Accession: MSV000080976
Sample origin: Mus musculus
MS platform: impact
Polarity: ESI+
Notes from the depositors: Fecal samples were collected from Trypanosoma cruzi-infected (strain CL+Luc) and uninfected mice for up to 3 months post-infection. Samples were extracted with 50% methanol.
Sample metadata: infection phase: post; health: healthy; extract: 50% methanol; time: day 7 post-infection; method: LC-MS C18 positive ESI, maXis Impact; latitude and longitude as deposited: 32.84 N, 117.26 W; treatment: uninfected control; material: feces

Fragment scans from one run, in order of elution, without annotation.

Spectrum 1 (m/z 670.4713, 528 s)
[89.064, 0.340]; [117.093, 1.000]; [131.073, 0.467]; [157.124, 0.333]; [175.136, 0.600]; [233.176, 0.340]; [331.214, 0.522]; [389.251, 0.482]; [447.294, 0.857]; [448.298, 0.277]; [505.337, 0.604]; [563.378, 0.264]; [564.380, 0.266]; [621.422, 0.344]; [667.726, 0.396]; [668.064, 0.407]; [668.397, 0.442]; [668.757, 0.656]

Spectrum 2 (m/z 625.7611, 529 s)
[87.049, 0.236]; [99.085, 0.148]; [115.079, 0.171]; [117.095, 0.484]; [144.082, 0.143]; [157.126, 0.153]; [175.135, 0.280]; [233.179, 0.156]; [389.251, 0.192]; [447.292, 0.187]; [477.989, 0.164]; [505.335, 0.173]; [540.011, 0.190]; [570.732, 0.156]; [622.030, 0.903]; [623.038, 1.000]; [623.400, 0.168]; [624.037, 0.242]

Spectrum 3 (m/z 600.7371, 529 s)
[87.049, 0.587]; [99.084, 0.369]; [117.095, 1.000]; [133.090, 0.901]; [157.128, 0.827]; [175.137, 0.768]; [195.125, 0.358]; [305.160, 0.362]; [313.196, 0.413]; [371.238, 0.624]; [389.256, 0.561]; [447.288, 0.576]; [448.295, 0.428]; [505.330, 0.399]; [561.356, 0.332]; [581.377, 0.421]; [581.714, 0.561]; [597.404, 0.480]

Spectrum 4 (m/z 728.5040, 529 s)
[87.048, 0.213]; [99.088, 0.277]; [117.060, 0.214]; [117.095, 1.000]; [157.107, 0.208]; [157.124, 0.359]; [175.136, 0.522]; [233.177, 0.323]; [255.157, 0.224]; [389.214, 0.349]; [389.253, 0.280]; [447.269, 0.213]; [447.298, 0.372]; [505.332, 0.254]; [506.329, 0.259]; [563.349, 0.241]; [673.784, 0.250]; [679.432, 0.343]

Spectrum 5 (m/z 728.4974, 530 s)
[99.084, 0.395]; [115.078, 0.438]; [117.095, 1.000]; [133.089, 0.355]; [157.125, 0.526]; [175.135, 0.955]; [186.127, 0.395]; [233.179, 0.382]; [389.220, 0.344]; [389.256, 0.450]; [447.251, 0.339]; [447.295, 0.513]; [621.385, 0.414]; [673.453, 0.339]; [699.472, 0.470]; [699.981, 0.431]; [700.482, 0.297]; [703.799, 0.380]

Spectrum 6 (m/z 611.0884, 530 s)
[87.049, 0.550]; [115.080, 0.428]; [117.094, 1.000]; [133.090, 0.650]; [157.125, 0.473]; [175.135, 0.423]; [233.178, 0.388]; [313.204, 0.388]; [389.254, 0.768]; [437.240, 0.625]; [447.293, 0.403]; [495.274, 0.580]; [505.332, 0.508]; [563.373, 0.398]; [608.046, 0.328]; [608.732, 0.398]; [609.038, 0.425]; [609.342, 0.963]

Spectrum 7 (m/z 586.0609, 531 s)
[81.075, 0.150]; [87.048, 0.292]; [99.085, 0.259]; [108.088, 0.201]; [117.095, 0.287]; [133.089, 0.348]; [157.125, 0.252]; [175.136, 0.133]; [180.090, 0.138]; [299.141, 1.000]; [300.148, 0.177]; [313.197, 0.315]; [319.136, 0.213]; [389.248, 0.222]; [447.300, 0.213]; [505.328, 0.264]; [563.375, 0.136]; [582.714, 0.170]

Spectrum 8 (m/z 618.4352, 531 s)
[87.049, 0.186]; [117.095, 0.352]; [133.089, 0.249]; [175.134, 0.274]; [177.116, 0.197]; [389.250, 0.205]; [437.235, 0.148]; [447.293, 0.354]; [477.988, 0.204]; [505.338, 0.203]; [540.004, 0.417]; [553.315, 0.165]; [558.019, 0.287]; [615.391, 0.819]; [615.460, 0.145]; [615.729, 1.000]; [616.062, 0.599]; [616.399, 0.259]

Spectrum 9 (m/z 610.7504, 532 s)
[87.048, 0.382]; [89.063, 0.340]; [99.084, 0.279]; [115.078, 0.390]; [117.095, 1.000]; [133.089, 0.275]; [175.137, 0.387]; [313.205, 0.357]; [389.254, 0.716]; [437.238, 0.324]; [447.294, 0.502]; [495.274, 0.302]; [505.333, 0.371]; [553.318, 0.314]; [563.384, 0.394]; [567.338, 0.281]; [608.384, 0.289]; [609.039, 0.411]

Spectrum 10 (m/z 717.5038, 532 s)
[99.084, 0.331]; [108.090, 0.419]; [115.079, 0.293]; [117.057, 0.543]; [117.095, 1.000]; [157.123, 0.584]; [175.135, 0.974]; [233.176, 0.465]; [313.204, 0.276]; [389.215, 0.722]; [389.250, 0.542]; [447.260, 0.647]; [505.296, 0.472]; [506.307, 0.328]; [563.347, 0.524]; [621.379, 0.684]; [679.426, 0.583]; [714.981, 0.362]

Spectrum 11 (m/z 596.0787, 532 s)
[89.064, 0.761]; [99.085, 0.833]; [115.078, 0.587]; [117.094, 0.861]; [133.090, 0.379]; [157.124, 0.947]; [175.136, 1.000]; [233.177, 0.435]; [313.201, 0.407]; [389.252, 0.879]; [393.208, 0.777]; [447.295, 0.994]; [451.255, 0.689]; [454.264, 0.373]; [505.344, 0.457]; [509.294, 0.671]; [563.373, 0.550]; [567.332, 0.702]

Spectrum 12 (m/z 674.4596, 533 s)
[87.047, 0.127]; [99.082, 0.104]; [115.079, 0.092]; [117.095, 0.202]; [133.088, 0.166]; [175.135, 0.149]; [177.113, 0.146]; [349.187, 0.087]; [477.297, 0.106]; [505.333, 0.093]; [614.755, 0.193]; [615.080, 0.196]; [641.435, 0.113]; [670.958, 1.000]; [671.465, 0.685]; [671.958, 0.271]; [672.406, 0.131]; [672.735, 0.098]

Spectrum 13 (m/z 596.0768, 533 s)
[87.048, 0.461]; [117.095, 1.000]; [157.124, 0.311]; [175.139, 0.441]; [313.197, 0.422]; [331.207, 0.308]; [349.189, 0.311]; [389.255, 0.583]; [393.210, 0.624]; [407.228, 0.404]; [418.254, 0.301]; [447.295, 0.842]; [451.248, 0.303]; [476.303, 0.295]; [487.319, 0.316]; [505.331, 0.816]; [567.349, 0.350]; [593.379, 0.321]

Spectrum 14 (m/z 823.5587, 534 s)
[87.048, 0.439]; [117.094, 1.000]; [133.089, 0.246]; [157.107, 0.264]; [157.127, 0.385]; [175.137, 0.705]; [186.129, 0.240]; [233.179, 0.523]; [331.209, 0.234]; [389.254, 0.338]; [447.297, 0.393]; [563.378, 0.230]; [585.410, 0.219]; [695.418, 0.230]; [766.829, 0.273]; [767.171, 0.385]; [767.492, 0.246]; [811.508, 0.256]

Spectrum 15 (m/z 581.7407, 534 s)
[87.050, 0.765]; [99.085, 0.686]; [115.077, 0.606]; [117.095, 0.834]; [133.092, 0.711]; [175.136, 1.000]; [233.178, 0.675]; [299.136, 0.812]; [313.203, 0.397]; [319.137, 0.440]; [331.214, 0.524]; [349.187, 0.530]; [389.252, 0.762]; [407.218, 0.422]; [447.297, 0.787]; [465.261, 0.664]; [505.338, 0.939]; [563.373, 0.488]

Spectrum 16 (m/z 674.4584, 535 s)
[89.064, 0.205]; [99.083, 0.227]; [115.078, 0.139]; [117.094, 0.320]; [133.088, 0.354]; [157.128, 0.139]; [175.135, 0.229]; [389.256, 0.152]; [447.296, 0.144]; [614.740, 0.138]; [615.081, 0.235]; [619.752, 0.160]; [670.453, 0.180]; [670.956, 1.000]; [671.463, 0.779]; [672.091, 0.153]; [672.406, 0.288]; [672.741, 0.293]

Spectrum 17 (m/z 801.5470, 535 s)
[87.048, 0.401]; [99.084, 0.456]; [103.043, 0.250]; [108.091, 0.200]; [115.078, 0.324]; [117.095, 0.720]; [157.121, 0.410]; [175.136, 1.000]; [186.123, 0.360]; [233.176, 0.272]; [389.251, 0.264]; [419.225, 0.319]; [447.292, 0.328]; [477.271, 0.245]; [535.308, 0.229]; [593.352, 0.328]; [651.391, 0.416]; [709.439, 0.225]

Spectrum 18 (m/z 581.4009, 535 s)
[87.047, 0.274]; [89.064, 0.301]; [99.083, 0.206]; [115.079, 0.185]; [117.094, 0.438]; [133.088, 0.199]; [157.108, 0.198]; [175.133, 0.349]; [177.113, 0.182]; [184.075, 0.210]; [233.173, 0.280]; [299.139, 1.000]; [313.202, 0.231]; [331.210, 0.288]; [349.185, 0.372]; [389.248, 0.324]; [447.288, 0.279]; [563.367, 0.199]

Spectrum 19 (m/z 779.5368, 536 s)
[87.048, 0.740]; [99.083, 0.593]; [103.041, 0.453]; [108.088, 0.690]; [115.080, 0.666]; [117.094, 1.000]; [137.109, 0.964]; [157.125, 0.396]; [166.129, 0.431]; [175.136, 0.763]; [186.125, 0.381]; [233.178, 0.813]; [389.254, 0.468]; [433.243, 0.345]; [447.296, 0.483]; [549.326, 0.388]; [722.477, 0.446]; [776.494, 0.444]

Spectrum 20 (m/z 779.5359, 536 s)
[87.049, 0.288]; [99.083, 0.433]; [101.100, 0.288]; [103.042, 0.368]; [108.090, 0.786]; [115.077, 0.329]; [117.092, 0.605]; [157.125, 0.557]; [166.131, 0.284]; [175.134, 1.000]; [233.177, 0.450]; [375.197, 0.294]; [433.243, 0.396]; [447.288, 0.313]; [505.334, 0.376]; [549.322, 0.286]; [607.372, 0.324]; [665.411, 0.309]

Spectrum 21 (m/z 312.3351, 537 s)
[88.079, 1.000]; [121.032, 0.352]; [151.044, 0.251]

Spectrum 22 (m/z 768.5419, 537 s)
[99.083, 0.095]; [103.043, 0.131]; [117.094, 0.264]; [175.135, 0.222]; [233.177, 0.099]; [375.198, 0.117]; [433.244, 0.162]; [491.286, 0.168]; [549.325, 0.141]; [607.365, 0.161]; [665.409, 0.161]; [707.796, 0.120]; [723.452, 0.156]; [724.456, 0.105]; [765.514, 0.321]; [766.018, 0.318]; [766.519, 0.203]; [766.832, 1.000]

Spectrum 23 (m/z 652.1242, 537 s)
[87.050, 0.083]; [89.064, 0.068]; [115.078, 0.072]; [117.094, 0.139]; [133.087, 0.050]; [144.080, 0.065]; [175.134, 0.067]; [389.254, 0.055]; [505.335, 0.071]; [590.073, 0.100]; [590.401, 0.128]; [590.736, 0.109]; [630.075, 0.068]; [630.414, 0.066]; [649.418, 0.907]; [649.752, 1.000]; [650.088, 0.625]; [650.418, 0.302]

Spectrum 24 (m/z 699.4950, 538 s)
[89.064, 0.359]; [108.091, 0.235]; [115.079, 0.426]; [117.095, 1.000]; [157.120, 0.264]; [175.138, 0.598]; [233.174, 0.380]; [331.207, 0.250]; [389.252, 0.431]; [447.293, 0.434]; [505.331, 0.526]; [563.380, 0.430]; [621.420, 0.387]; [644.760, 0.362]; [645.094, 0.649]; [645.440, 0.235]; [674.447, 0.278]; [679.464, 0.321]

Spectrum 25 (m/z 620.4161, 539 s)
[59.056, 0.208]; [87.047, 0.200]; [89.062, 0.253]; [99.084, 0.624]; [103.043, 0.262]; [115.081, 0.288]; [117.094, 0.918]; [133.089, 0.481]; [157.126, 0.220]; [177.115, 0.330]; [233.176, 0.293]; [447.296, 0.279]; [475.993, 0.274]; [477.990, 0.359]; [505.335, 0.296]; [540.004, 1.000]; [558.016, 0.367]; [600.727, 0.197]

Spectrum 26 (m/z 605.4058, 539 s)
[87.049, 0.322]; [99.084, 0.375]; [108.090, 0.405]; [115.077, 0.349]; [117.094, 1.000]; [133.088, 0.381]; [157.126, 0.312]; [175.134, 0.368]; [177.114, 0.205]; [331.209, 0.292]; [361.217, 0.227]; [389.249, 0.523]; [421.203, 0.349]; [447.297, 0.366]; [563.381, 0.253]; [586.056, 0.242]; [603.372, 0.270]; [603.409, 0.281]

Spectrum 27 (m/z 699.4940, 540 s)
[87.047, 0.283]; [99.083, 0.322]; [108.092, 0.285]; [115.080, 0.259]; [117.094, 0.909]; [133.089, 0.263]; [157.126, 0.270]; [175.136, 0.508]; [233.178, 0.498]; [313.202, 0.322]; [389.255, 0.478]; [447.293, 1.000]; [505.334, 0.492]; [563.376, 0.564]; [621.417, 0.344]; [644.757, 0.488]; [645.097, 0.379]; [679.462, 0.515]

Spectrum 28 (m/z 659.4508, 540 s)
[81.035, 0.401]; [115.081, 0.383]; [117.093, 0.784]; [133.089, 0.383]; [175.134, 1.000]; [233.176, 0.519]; [313.196, 0.406]; [389.244, 0.427]; [447.290, 0.878]; [505.334, 0.505]; [563.378, 0.438]; [564.378, 0.388]; [597.346, 0.380]; [605.076, 0.771]; [621.421, 0.393]; [641.379, 0.427]; [655.377, 0.615]; [656.395, 0.529]

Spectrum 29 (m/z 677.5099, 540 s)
[87.047, 0.184]; [99.084, 0.145]; [108.089, 0.138]; [115.078, 0.272]; [117.094, 0.279]; [118.097, 0.066]; [137.110, 0.126]; [157.127, 0.132]; [175.134, 0.181]; [233.178, 0.109]; [619.422, 0.075]; [619.751, 0.116]; [620.404, 0.059]; [674.107, 0.754]; [674.441, 1.000]; [674.774, 0.483]; [675.110, 0.276]; [675.444, 0.143]

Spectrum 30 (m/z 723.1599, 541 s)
[87.046, 0.098]; [115.078, 0.074]; [117.094, 0.131]; [133.090, 0.128]; [157.125, 0.107]; [166.092, 0.127]; [175.136, 0.096]; [177.119, 0.083]; [411.255, 0.070]; [447.282, 0.078]; [623.395, 0.073]; [663.448, 0.083]; [668.770, 0.124]; [669.104, 0.079]; [720.468, 0.110]; [720.991, 0.117]; [721.099, 0.085]; [721.490, 1.000]

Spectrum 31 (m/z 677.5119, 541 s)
[87.047, 0.323]; [99.083, 0.208]; [103.041, 0.114]; [108.089, 0.262]; [115.079, 0.330]; [117.094, 0.444]; [133.088, 0.116]; [137.110, 0.229]; [157.126, 0.289]; [175.135, 0.351]; [233.177, 0.156]; [619.418, 0.220]; [619.751, 0.246]; [674.104, 0.673]; [674.439, 1.000]; [674.779, 0.397]; [675.112, 0.269]; [675.448, 0.125]

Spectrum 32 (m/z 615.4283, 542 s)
[87.046, 0.387]; [115.078, 0.417]; [117.094, 1.000]; [133.089, 0.599]; [157.125, 0.423]; [175.137, 0.522]; [177.112, 0.286]; [313.202, 0.282]; [357.070, 0.261]; [389.248, 0.369]; [393.212, 0.773]; [447.294, 0.407]; [505.323, 0.338]; [509.292, 0.295]; [563.375, 0.333]; [567.334, 0.273]; [581.341, 0.273]; [612.711, 0.266]

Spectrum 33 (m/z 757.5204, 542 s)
[99.084, 0.318]; [115.079, 0.232]; [117.095, 1.000]; [157.124, 0.472]; [175.135, 0.724]; [331.212, 0.241]; [389.252, 0.266]; [447.294, 0.756]; [477.306, 0.266]; [505.328, 0.393]; [563.347, 0.266]; [593.372, 0.240]; [621.389, 0.238]; [697.806, 0.286]; [708.127, 0.259]; [708.466, 0.368]; [709.468, 0.231]; [728.505, 0.275]

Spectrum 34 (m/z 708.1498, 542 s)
[87.048, 0.144]; [89.063, 0.130]; [99.084, 0.170]; [115.079, 0.125]; [117.094, 0.239]; [133.088, 0.132]; [157.125, 0.088]; [175.136, 0.136]; [177.115, 0.135]; [625.373, 0.090]; [648.766, 0.106]; [649.103, 0.172]; [649.439, 0.112]; [653.435, 0.113]; [670.462, 0.196]; [670.957, 0.091]; [705.774, 0.104]; [706.468, 1.000]

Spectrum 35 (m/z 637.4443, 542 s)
[117.095, 0.430]; [133.089, 0.218]; [157.126, 0.119]; [175.134, 0.194]; [313.198, 0.141]; [375.218, 0.112]; [389.253, 0.161]; [404.752, 0.109]; [437.235, 0.159]; [447.294, 0.169]; [505.335, 0.161]; [563.369, 0.128]; [634.152, 0.601]; [634.741, 0.377]; [635.071, 0.479]; [635.147, 1.000]; [635.406, 0.313]; [635.740, 0.113]

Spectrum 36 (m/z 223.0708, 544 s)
[96.938, 0.104]; [132.961, 0.126]; [191.004, 0.485]; [207.034, 0.532]; [209.013, 1.000]

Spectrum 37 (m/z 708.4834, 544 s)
[87.049, 0.451]; [89.063, 0.408]; [99.084, 0.479]; [115.078, 0.308]; [117.096, 0.533]; [133.089, 0.360]; [157.123, 0.320]; [177.113, 0.351]; [389.247, 0.405]; [521.332, 0.275]; [648.761, 0.921]; [649.101, 0.561]; [649.435, 0.616]; [653.436, 0.405]; [653.775, 0.511]; [706.460, 1.000]; [706.776, 0.270]; [706.968, 0.867]

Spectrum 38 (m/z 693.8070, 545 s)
[87.048, 0.555]; [89.064, 0.493]; [99.083, 0.796]; [115.079, 0.478]; [117.093, 0.862]; [133.089, 0.620]; [157.127, 0.452]; [175.136, 0.509]; [177.117, 0.439]; [447.292, 0.357]; [505.329, 0.485]; [634.098, 0.560]; [634.432, 1.000]; [634.765, 0.401]; [639.087, 0.351]; [690.771, 0.687]; [691.754, 0.360]; [692.091, 0.371]

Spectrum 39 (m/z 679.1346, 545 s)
[87.049, 0.404]; [89.064, 0.571]; [108.088, 0.522]; [115.078, 0.574]; [117.094, 1.000]; [133.089, 0.789]; [157.127, 0.393]; [175.135, 0.707]; [177.114, 0.429]; [233.178, 0.442]; [363.203, 0.383]; [407.229, 0.391]; [447.295, 0.450]; [619.414, 0.374]; [619.751, 0.637]; [676.100, 0.408]; [676.424, 0.532]; [676.757, 0.452]

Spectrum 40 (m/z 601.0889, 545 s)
[89.063, 0.347]; [99.083, 0.404]; [108.088, 0.337]; [115.082, 0.374]; [117.094, 1.000]; [157.125, 0.755]; [175.137, 0.391]; [177.113, 0.366]; [349.182, 0.462]; [389.253, 0.914]; [407.231, 0.330]; [447.291, 0.648]; [465.269, 0.364]; [505.335, 0.414]; [523.303, 0.454]; [563.371, 0.389]; [581.350, 0.360]; [598.903, 0.337]

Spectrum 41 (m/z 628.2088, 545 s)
[223.066, 0.511]; [224.067, 0.178]; [225.046, 0.171]; [281.052, 0.148]; [285.011, 0.384]; [286.012, 0.166]; [299.063, 0.569]; [300.060, 0.113]; [355.072, 0.920]; [356.071, 0.319]; [357.069, 0.163]; [359.029, 0.201]; [371.103, 0.262]; [624.736, 0.672]; [625.073, 1.000]; [625.407, 0.770]; [625.742, 0.364]; [626.075, 0.129]

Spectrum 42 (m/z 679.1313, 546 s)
[87.048, 0.382]; [89.063, 0.753]; [99.083, 0.456]; [108.088, 0.433]; [115.077, 0.658]; [117.094, 0.959]; [133.089, 1.000]; [157.127, 0.615]; [175.136, 0.813]; [177.116, 0.660]; [233.177, 0.404]; [393.213, 0.369]; [447.294, 0.489]; [505.341, 0.412]; [624.095, 0.431]; [676.098, 0.493]; [676.435, 0.654]; [677.434, 0.427]

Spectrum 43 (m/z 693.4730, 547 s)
[87.048, 0.592]; [89.063, 0.482]; [99.083, 0.432]; [108.091, 0.353]; [115.079, 0.489]; [117.095, 0.808]; [133.089, 1.000]; [157.126, 0.393]; [175.136, 0.988]; [177.116, 0.583]; [389.256, 0.516]; [447.292, 0.357]; [505.339, 0.401]; [639.099, 0.415]; [691.097, 0.367]; [691.435, 0.475]; [691.479, 0.401]; [691.748, 0.508]

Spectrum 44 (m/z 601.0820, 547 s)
[117.094, 0.830]; [133.090, 1.000]; [157.124, 0.534]; [175.136, 0.772]; [305.153, 0.463]; [313.199, 0.680]; [331.213, 0.473]; [349.181, 0.452]; [389.249, 0.718]; [396.245, 0.514]; [447.301, 0.391]; [454.284, 0.449]; [479.280, 0.381]; [505.327, 0.673]; [512.327, 0.398]; [523.313, 0.415]; [581.352, 0.470]; [598.402, 0.401]

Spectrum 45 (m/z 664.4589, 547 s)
[87.048, 0.505]; [89.064, 0.528]; [99.085, 0.663]; [115.080, 0.672]; [117.094, 0.809]; [133.090, 1.000]; [157.126, 0.357]; [175.136, 0.795]; [177.116, 0.450]; [389.251, 0.565]; [435.256, 0.351]; [447.296, 0.407]; [505.341, 0.429]; [609.406, 0.635]; [609.754, 0.378]; [661.424, 0.838]; [661.751, 0.725]; [662.430, 0.407]

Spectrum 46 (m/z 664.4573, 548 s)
[87.049, 0.640]; [89.064, 0.669]; [99.085, 0.648]; [115.080, 0.644]; [117.095, 1.000]; [133.089, 0.943]; [175.134, 0.559]; [233.178, 0.536]; [363.212, 0.441]; [389.250, 0.661]; [419.266, 0.426]; [505.327, 0.524]; [563.377, 0.483]; [609.385, 0.464]; [609.414, 0.485]; [609.747, 0.822]; [661.421, 0.897]; [661.745, 0.403]

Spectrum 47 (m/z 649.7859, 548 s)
[87.048, 0.325]; [89.063, 0.502]; [103.044, 0.312]; [115.078, 0.696]; [117.094, 1.000]; [133.089, 0.875]; [157.125, 0.520]; [175.137, 0.758]; [233.177, 0.532]; [361.226, 0.422]; [389.217, 0.422]; [389.253, 0.351]; [447.292, 0.415]; [505.336, 0.307]; [595.364, 0.324]; [646.746, 0.415]; [647.074, 0.385]; [647.408, 0.581]

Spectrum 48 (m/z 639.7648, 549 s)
[87.048, 0.341]; [89.062, 0.603]; [99.085, 0.857]; [115.078, 0.695]; [117.094, 1.000]; [133.090, 0.686]; [157.124, 0.405]; [175.135, 0.587]; [177.113, 0.415]; [233.180, 0.372]; [389.250, 0.631]; [396.234, 0.345]; [419.267, 0.372]; [435.255, 0.354]; [447.293, 0.635]; [505.334, 0.424]; [563.368, 0.376]; [586.043, 0.429]

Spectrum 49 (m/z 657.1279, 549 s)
[87.049, 0.074]; [89.064, 0.058]; [115.077, 0.073]; [117.094, 0.175]; [133.090, 0.108]; [157.126, 0.067]; [175.135, 0.090]; [177.115, 0.062]; [361.225, 0.061]; [447.292, 0.082]; [653.919, 0.080]; [654.088, 1.000]; [654.169, 0.141]; [654.423, 0.980]; [654.760, 0.647]; [654.926, 0.067]; [655.093, 0.350]; [655.423, 0.157]

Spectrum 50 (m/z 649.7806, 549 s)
[87.047, 0.405]; [89.063, 0.475]; [99.085, 0.861]; [108.090, 0.441]; [115.080, 0.519]; [117.096, 1.000]; [133.090, 0.935]; [157.125, 0.654]; [175.138, 0.642]; [177.114, 0.441]; [389.220, 0.360]; [389.253, 0.402]; [447.288, 0.793]; [476.275, 0.360]; [563.377, 0.382]; [646.731, 0.533]; [647.420, 0.624]; [647.739, 0.356]

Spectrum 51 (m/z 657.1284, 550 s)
[89.062, 0.115]; [99.085, 0.096]; [115.080, 0.103]; [117.094, 0.320]; [133.089, 0.143]; [175.136, 0.193]; [233.178, 0.104]; [389.249, 0.097]; [447.290, 0.138]; [505.337, 0.141]; [653.921, 0.218]; [654.087, 0.869]; [654.175, 0.276]; [654.422, 1.000]; [654.673, 0.113]; [654.755, 0.658]; [655.087, 0.309]; [655.432, 0.158]

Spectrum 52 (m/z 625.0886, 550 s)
[117.094, 0.084]; [133.088, 0.034]; [355.072, 0.041]; [475.994, 0.031]; [477.988, 0.044]; [540.009, 0.107]; [558.018, 0.031]; [622.029, 1.000]; [623.032, 0.172]

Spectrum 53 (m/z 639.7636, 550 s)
[87.048, 0.376]; [89.063, 0.265]; [99.082, 0.253]; [115.079, 0.387]; [117.094, 1.000]; [133.090, 0.370]; [157.124, 0.364]; [175.135, 0.396]; [255.159, 0.200]; [313.199, 0.201]; [389.250, 0.465]; [425.262, 0.213]; [440.268, 0.273]; [447.295, 0.315]; [483.295, 0.209]; [498.316, 0.204]; [505.328, 0.358]; [563.384, 0.227]

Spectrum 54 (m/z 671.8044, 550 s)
[87.048, 0.285]; [115.079, 0.362]; [117.094, 0.768]; [133.090, 0.329]; [175.136, 0.344]; [233.176, 0.273]; [389.253, 0.428]; [447.293, 0.631]; [505.334, 0.495]; [563.377, 0.311]; [609.746, 0.350]; [610.085, 0.287]; [621.424, 0.362]; [650.095, 0.319]; [668.763, 0.859]; [669.096, 1.000]; [669.430, 0.564]; [669.767, 0.340]

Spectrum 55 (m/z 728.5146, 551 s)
[87.048, 0.393]; [99.084, 0.557]; [117.094, 1.000]; [133.089, 0.406]; [157.126, 0.347]; [175.137, 0.637]; [177.117, 0.317]; [186.128, 0.263]; [389.251, 0.487]; [447.294, 0.568]; [505.335, 0.464]; [563.379, 0.353]; [621.422, 0.294]; [668.120, 0.272]; [668.792, 0.267]; [673.432, 0.287]; [679.460, 0.274]; [726.795, 0.475]

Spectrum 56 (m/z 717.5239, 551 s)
[115.079, 0.273]; [117.095, 0.826]; [133.091, 0.264]; [157.125, 0.291]; [175.136, 0.524]; [233.176, 0.376]; [313.198, 0.269]; [331.208, 0.271]; [371.239, 0.270]; [389.253, 0.784]; [447.294, 1.000]; [505.335, 0.729]; [506.343, 0.266]; [563.376, 0.508]; [564.383, 0.279]; [621.420, 0.456]; [664.437, 0.320]; [679.461, 0.473]

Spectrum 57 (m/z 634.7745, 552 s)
[87.048, 0.453]; [99.084, 0.303]; [115.080, 0.304]; [117.094, 0.654]; [133.089, 0.581]; [175.136, 0.582]; [177.114, 0.259]; [389.248, 0.275]; [393.208, 0.272]; [447.292, 0.269]; [505.336, 0.320]; [631.906, 0.607]; [632.063, 0.509]; [632.158, 1.000]; [632.408, 0.653]; [632.659, 0.308]; [632.909, 0.265]; [633.155, 0.493]

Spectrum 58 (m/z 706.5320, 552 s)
[87.048, 0.261]; [99.083, 0.205]; [108.090, 0.276]; [115.079, 0.370]; [117.094, 0.670]; [133.088, 0.173]; [137.111, 0.140]; [157.125, 0.286]; [175.135, 0.525]; [233.176, 0.222]; [649.433, 0.272]; [649.761, 0.272]; [650.097, 0.155]; [702.788, 0.355]; [703.122, 1.000]; [703.458, 0.923]; [703.792, 0.324]; [704.124, 0.136]

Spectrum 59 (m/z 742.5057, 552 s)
[89.064, 0.431]; [99.084, 0.419]; [115.079, 0.841]; [117.094, 1.000]; [133.090, 0.678]; [157.126, 0.486]; [175.135, 0.720]; [177.117, 0.400]; [447.285, 0.514]; [505.332, 0.398]; [549.359, 0.502]; [563.377, 0.471]; [682.792, 0.642]; [683.125, 0.509]; [683.450, 0.519]; [688.119, 0.832]; [688.448, 0.822]; [688.770, 0.576]

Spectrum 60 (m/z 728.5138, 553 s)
[108.089, 0.399]; [115.078, 0.374]; [117.094, 0.777]; [133.090, 0.662]; [157.124, 0.402]; [175.136, 0.666]; [389.250, 0.516]; [447.294, 0.861]; [505.335, 0.868]; [506.342, 0.413]; [563.372, 0.587]; [621.419, 0.427]; [668.456, 0.352]; [668.787, 0.368]; [673.437, 0.453]; [673.767, 0.455]; [674.109, 0.451]; [726.795, 1.000]
